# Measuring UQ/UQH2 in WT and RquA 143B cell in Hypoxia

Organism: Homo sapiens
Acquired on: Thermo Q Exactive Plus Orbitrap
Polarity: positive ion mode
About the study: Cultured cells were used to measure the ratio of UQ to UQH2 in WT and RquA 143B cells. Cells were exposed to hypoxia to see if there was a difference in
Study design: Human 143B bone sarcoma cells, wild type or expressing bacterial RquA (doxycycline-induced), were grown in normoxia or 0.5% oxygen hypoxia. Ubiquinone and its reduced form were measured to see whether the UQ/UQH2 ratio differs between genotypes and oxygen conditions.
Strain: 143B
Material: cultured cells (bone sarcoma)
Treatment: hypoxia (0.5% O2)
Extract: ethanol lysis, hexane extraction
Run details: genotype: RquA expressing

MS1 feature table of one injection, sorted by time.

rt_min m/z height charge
0.77 642.238 5.3e4 -
0.77 762.055 4.7e4 -
0.78 803.667 7.6e4 -
0.78 664.458 6.5e4 -
0.78 881.511 4.5e4 -
0.78 718.833 5.4e4 -
0.78 890.540 4.2e4 -
0.78 936.540 3.8e4 -
0.78 708.558 3.7e4 -
0.78 650.851 8.3e4 -
0.78 801.063 6.8e4 -
0.78 848.537 5.6e4 -
0.78 996.487 4.4e4 -
0.78 980.515 3.8e4 -
0.78 893.532 8.1e4 1
0.78 907.526 6.3e4 -
0.78 725.531 1.1e5 -
0.78 840.534 9.9e4 -
0.78 853.551 7.6e4 -
0.78 804.061 4.9e4 2
0.78 765.579 3.9e4 -
0.78 783.457 3.9e4 -
0.79 828.551 1.2e5 -
0.79 934.518 1.1e5 1
0.79 868.526 7.6e4 -
0.79 846.663 6.9e4 -
0.79 866.665 6.5e4 1
0.79 912.527 4.9e4 -
0.79 866.516 1.8e5 1
0.79 904.592 1.2e5 -
0.79 892.527 1.5e5 -
0.79 830.554 9.5e4 -
0.79 803.527 7.9e4 -
0.79 701.529 4.7e4 -
0.79 928.481 8.5e4 -
0.79 861.517 8.4e4 -
0.79 844.538 8.0e4 -
0.79 840.659 7.0e4 -
0.79 804.546 6.8e4 -
0.79 954.511 4.3e4 -
0.79 792.058 4.1e4 -
0.79 925.514 4.0e4 -
0.80 874.565 6.4e4 1
0.80 853.677 3.9e4 -
0.80 833.580 8.0e4 -
0.80 863.648 5.9e4 -
0.80 885.559 5.1e4 -
0.80 616.636 4.6e4 -
0.80 835.048 3.9e4 -
0.81 888.552 6.2e4 -
0.81 848.537 5.1e4 -
0.81 842.669 1.1e5 -
0.81 888.536 7.4e4 -
0.81 804.555 5.4e4 -
0.81 765.594 4.6e4 -
0.81 773.066 5.2e4 -
0.81 831.551 4.8e4 -
0.81 815.069 4.1e4 -
0.81 878.539 4.0e4 -
0.81 972.650 5.5e4 -
0.81 786.112 4.8e4 -
0.81 870.557 7.0e4 -
0.81 787.488 7.0e4 -
0.82 886.512 1.4e5 -
0.82 791.628 6.9e4 -
0.82 846.524 5.5e4 -
0.82 801.050 1.5e5 -
0.82 801.688 1.2e5 -
0.82 844.520 1.1e5 -
0.82 828.685 7.9e4 -
0.82 846.675 7.3e4 -
0.82 827.703 6.3e4 -
0.82 892.683 6.2e4 -
0.82 807.084 4.1e4 -
0.82 728.551 9.0e4 1
0.82 795.066 4.8e4 -
0.82 844.533 1.2e5 -
0.82 842.679 1.2e5 -
0.82 851.686 1.0e5 -
0.82 846.504 9.9e4 -
0.82 781.048 7.9e4 -
0.82 876.548 7.5e4 -
0.82 761.041 5.2e4 -
0.82 871.552 4.6e4 -
0.82 786.123 3.7e4 -
0.82 830.560 7.7e4 -
0.83 848.655 7.3e4 -
0.83 941.495 3.8e4 -
0.83 845.676 8.3e4 -
0.83 739.545 7.7e4 -
0.83 636.498 6.8e4 -
0.83 785.073 4.6e4 -
0.83 792.043 4.0e4 -
0.83 825.548 8.8e4 -
0.83 694.562 6.9e4 -
0.83 850.526 6.5e4 -
0.83 889.545 5.9e4 -
0.83 886.539 1.4e5 -
0.83 835.615 8.7e4 -
0.83 872.544 5.0e4 -
0.83 782.061 4.6e4 -
0.83 893.685 3.7e4 1
0.83 700.528 1.1e5 -
0.83 863.651 7.1e4 -
0.83 767.049 4.2e4 -
0.83 853.492 4.0e4 -
0.84 825.656 1.2e5 -
0.84 760.958 6.9e4 -
0.84 786.055 4.0e4 -
0.84 788.051 1.2e5 -
0.84 844.682 6.8e4 -
0.84 708.559 5.7e4 -
0.84 760.058 4.7e4 -
0.84 793.064 9.3e4 -
0.84 852.504 5.4e4 -
0.84 775.038 5.0e4 -
0.84 806.068 4.5e4 -
0.84 826.664 8.9e4 -
0.84 848.677 7.6e4 -
0.84 774.060 4.0e4 -
0.85 760.142 4.1e4 -
0.85 846.659 4.9e4 -
0.85 876.526 7.0e4 -
0.85 789.055 6.2e4 -
0.85 746.387 5.0e4 -
0.85 785.081 3.7e4 -
0.85 862.508 6.4e4 -
0.85 807.083 4.8e4 -
0.86 845.514 7.2e4 -
0.86 728.543 6.8e4 1
0.86 851.506 4.2e4 -
0.86 898.563 3.9e4 -
0.86 753.538 1.6e5 -
0.86 685.438 7.3e4 -
0.86 680.490 7.0e4 -
0.86 633.639 5.1e4 -
0.87 799.652 1.2e5 -
0.87 843.711 6.2e4 -
0.87 828.681 8.7e4 -
0.87 765.591 5.5e4 -
0.87 805.564 4.6e4 -
0.87 701.410 1.2e5 -
0.87 773.494 1.1e5 -
0.88 885.576 5.8e4 -
0.88 863.646 8.0e4 -
0.88 854.542 7.9e4 1
0.88 852.497 5.8e4 -
0.88 760.061 4.2e4 -
0.88 774.053 4.0e4 -
0.88 803.548 3.8e4 -
0.88 873.530 3.8e4 -
0.88 888.541 1.0e5 -
0.88 846.651 5.9e4 -
0.88 814.071 6.5e4 -
0.89 702.545 5.1e4 -
0.89 606.549 5.0e4 -
0.89 802.064 9.0e4 -
0.89 854.550 5.3e4 -
0.89 827.681 7.6e4 -
0.89 805.556 7.1e4 -
0.89 831.564 4.3e4 -
0.89 755.544 8.1e4 -
0.89 841.570 6.0e4 -
0.89 846.665 4.9e4 -
0.89 849.665 4.8e4 -
0.89 795.065 5.9e4 -
0.89 876.523 5.5e4 -
0.89 868.677 5.2e4 -
0.89 841.707 5.0e4 -
0.89 785.073 4.7e4 -
0.90 787.371 7.6e4 -
0.90 870.548 6.9e4 1
0.90 786.112 4.8e4 -
0.90 840.570 1.0e5 -
0.90 792.036 5.2e4 -
0.90 878.516 3.9e4 -
0.91 807.083 4.5e4 -
0.91 761.367 1.4e5 -
0.91 857.580 5.4e4 -
0.91 691.460 6.0e4 -
0.91 885.552 4.3e4 -
0.91 787.066 4.3e4 -
0.91 780.053 9.3e4 -
0.91 713.443 9.0e4 -
0.91 844.666 8.4e4 -
0.91 662.515 6.6e4 -
0.91 851.504 5.2e4 -
0.91 702.538 4.5e4 -
0.91 853.494 4.0e4 -
0.91 760.218 9.8e4 -
0.91 796.067 5.1e4 -
0.91 729.415 4.4e4 -
0.91 637.500 3.9e4 -
0.92 853.678 3.9e4 -
0.92 846.526 6.5e4 1
0.92 746.327 6.5e4 -
0.92 804.676 5.9e4 -
0.92 755.557 5.5e4 -
0.92 846.652 5.2e4 -
0.92 760.054 5.0e4 -
0.92 684.206 3.8e4 -
0.92 846.509 8.3e4 -
0.92 775.039 4.9e4 -
0.92 781.052 9.9e4 -
0.92 888.530 8.3e4 -
0.92 761.216 6.6e4 -
0.93 804.552 6.8e4 -
0.93 831.563 4.8e4 -
0.93 785.082 4.6e4 -
0.93 876.528 5.2e4 -
0.93 843.692 6.3e4 -
0.93 753.537 1.5e5 -
0.93 647.446 1.3e5 1
0.93 669.421 1.1e5 1
0.93 701.524 4.1e4 -
0.94 651.535 8.1e4 -
0.94 787.304 7.8e4 -
0.94 616.635 6.2e4 -
0.94 600.604 3.7e4 -
0.94 850.495 8.5e4 -
0.94 876.542 6.3e4 -
0.94 905.593 6.1e4 -
0.94 767.041 5.5e4 -
0.94 872.542 4.5e4 -
0.94 805.564 5.5e4 -
0.94 723.474 5.3e4 -
0.94 801.677 1.5e5 -
0.94 685.390 6.1e4 -
0.94 815.073 6.1e4 -
0.94 846.663 4.8e4 -
0.94 849.666 4.4e4 -
0.95 722.471 1.2e5 -
0.95 794.062 8.1e4 -
0.95 852.503 6.1e4 -
0.95 847.530 5.4e4 -
0.95 893.683 4.0e4 -
0.95 865.653 1.0e5 -
0.95 844.684 7.7e4 -
0.95 625.519 7.5e4 -
0.95 723.601 7.3e4 -
0.95 737.582 1.3e5 -
0.95 690.540 8.4e4 1
0.95 789.057 6.6e4 -
0.95 792.039 4.6e4 -
0.95 786.122 3.9e4 -
0.95 876.528 7.2e4 1
0.95 833.587 5.0e4 -
0.95 702.541 4.6e4 -
0.95 863.506 4.3e4 -
0.96 786.368 1.7e5 1
0.96 887.545 1.6e5 -
0.96 848.676 9.3e4 -
0.96 803.543 5.8e4 -
0.96 846.650 6.0e4 -
0.96 815.078 4.7e4 -
0.96 774.046 3.8e4 -
0.96 603.420 1.3e5 -
0.96 863.662 9.3e4 -
0.96 827.684 7.9e4 -
0.96 786.301 1.6e5 -
0.96 678.428 8.1e4 -
0.96 604.410 6.1e4 -
0.96 806.068 5.4e4 -
0.96 652.539 4.6e4 -
0.96 844.670 9.1e4 -
0.96 867.667 7.1e4 -
0.96 843.709 6.4e4 -
0.97 902.571 4.8e4 -
0.97 631.624 9.4e4 -
0.97 928.501 4.7e4 -
0.97 680.481 4.6e4 -
0.97 767.047 4.5e4 -
0.97 648.460 4.3e4 -
0.97 604.538 7.9e4 -
0.97 796.072 4.2e4 -
0.97 709.494 5.6e4 -
0.97 760.062 3.8e4 -
0.98 846.507 8.3e4 -
0.98 765.597 7.1e4 -
0.98 844.684 7.0e4 -
0.98 761.041 5.4e4 -
0.98 801.665 1.5e5 -
0.98 781.052 7.7e4 -
0.98 831.563 3.8e4 -
0.98 753.554 1.2e5 -
0.98 888.538 9.0e4 -
0.98 848.673 8.1e4 -
0.98 634.413 1.6e5 1
0.99 601.521 8.8e4 -
0.99 680.490 4.6e4 -
1.00 845.525 4.4e4 -
1.00 843.692 6.3e4 -
1.00 767.043 4.7e4 -
1.00 872.542 3.9e4 -
1.00 801.652 1.7e5 -
1.00 789.053 5.0e4 -
1.00 784.039 3.8e4 -
1.00 775.027 3.7e4 -
1.01 840.664 1.0e5 -
1.01 679.509 8.4e4 -
1.01 868.492 4.1e4 -
1.01 844.533 9.0e4 -
1.01 801.675 1.7e5 -
1.01 856.582 6.7e4 -
1.01 773.066 6.1e4 -
1.01 846.650 4.9e4 -
1.01 807.083 3.9e4 -
1.01 665.462 5.5e4 -
1.01 633.634 3.9e4 -
1.01 832.581 8.3e4 -
1.01 847.527 5.0e4 -
1.01 814.076 4.7e4 -
1.02 889.543 5.3e4 -
1.02 755.553 4.5e4 -
1.02 805.043 4.5e4 -
1.02 746.386 3.9e4 -
1.02 688.521 1.7e5 1
1.02 739.550 6.1e4 -
1.02 634.419 4.5e4 -
1.02 862.501 4.5e4 -
1.02 846.663 4.4e4 -
1.02 885.544 3.9e4 -
1.03 746.326 5.9e4 -
1.03 888.531 8.0e4 -
1.03 786.123 4.4e4 -
1.03 772.071 4.4e4 -
1.03 791.544 9.6e4 -
1.03 779.547 8.7e4 -
1.03 852.678 8.2e4 1
1.03 849.658 5.6e4 -
1.03 795.065 5.1e4 -
1.03 858.605 3.8e4 -
1.03 845.532 6.0e4 -
1.03 857.581 4.7e4 -
1.03 787.066 4.1e4 -
1.04 615.627 1.4e5 -
1.04 846.651 6.0e4 -
1.04 785.071 5.8e4 -
1.04 600.610 4.3e4 -
1.04 902.562 5.1e4 -
1.04 717.557 4.7e4 -
1.04 877.528 4.5e4 -
1.04 805.553 6.3e4 -
1.04 872.539 3.7e4 -
1.04 843.689 6.3e4 -
1.04 760.060 4.5e4 -
1.05 888.546 8.0e4 1
1.05 827.683 7.4e4 -
1.05 648.459 5.4e4 -
1.05 750.650 6.5e4 -
1.05 734.301 4.3e4 -
1.06 644.495 1.1e5 1
1.06 876.542 6.8e4 -
1.06 746.386 4.2e4 -
1.06 846.526 5.5e4 1
1.06 814.078 3.9e4 -
1.07 605.543 1.0e5 -
1.07 862.513 4.4e4 -
1.07 853.679 4.4e4 -
1.07 664.542 5.6e4 -
1.07 796.064 4.0e4 -
1.07 765.596 7.7e4 -
1.07 844.685 8.2e4 -
1.07 888.529 8.0e4 -
1.07 780.058 5.6e4 -
1.07 882.598 3.9e4 -
1.07 835.612 1.1e5 -
1.07 814.081 4.1e4 -
1.08 633.638 7.1e4 -
1.09 876.534 5.3e4 -
1.09 600.467 1.2e5 1
1.09 789.053 5.0e4 -
1.09 845.535 4.1e4 -
1.09 827.691 8.3e4 -
1.09 795.068 4.1e4 -
1.09 741.536 5.8e4 -
1.10 841.711 5.7e4 -
1.10 734.301 4.0e4 -
1.10 604.531 1.1e5 -
1.10 852.503 5.5e4 1
1.10 804.549 4.9e4 -
1.10 807.081 4.2e4 -
1.10 680.494 3.8e4 -
1.10 760.142 4.0e4 -
1.10 847.654 3.9e4 -
1.11 801.655 1.6e5 -
1.11 866.671 1.2e5 -
1.11 843.714 6.2e4 -
1.11 785.075 4.7e4 -
1.11 845.525 4.1e4 -
1.11 805.560 5.0e4 -
1.11 789.053 4.5e4 -
1.11 665.540 3.9e4 -
1.12 773.067 5.4e4 -
1.12 844.683 8.6e4 -
1.12 787.372 7.6e4 -
1.12 772.073 4.6e4 -
1.12 680.490 4.0e4 -
1.12 740.532 1.3e5 -
1.12 902.561 4.9e4 -
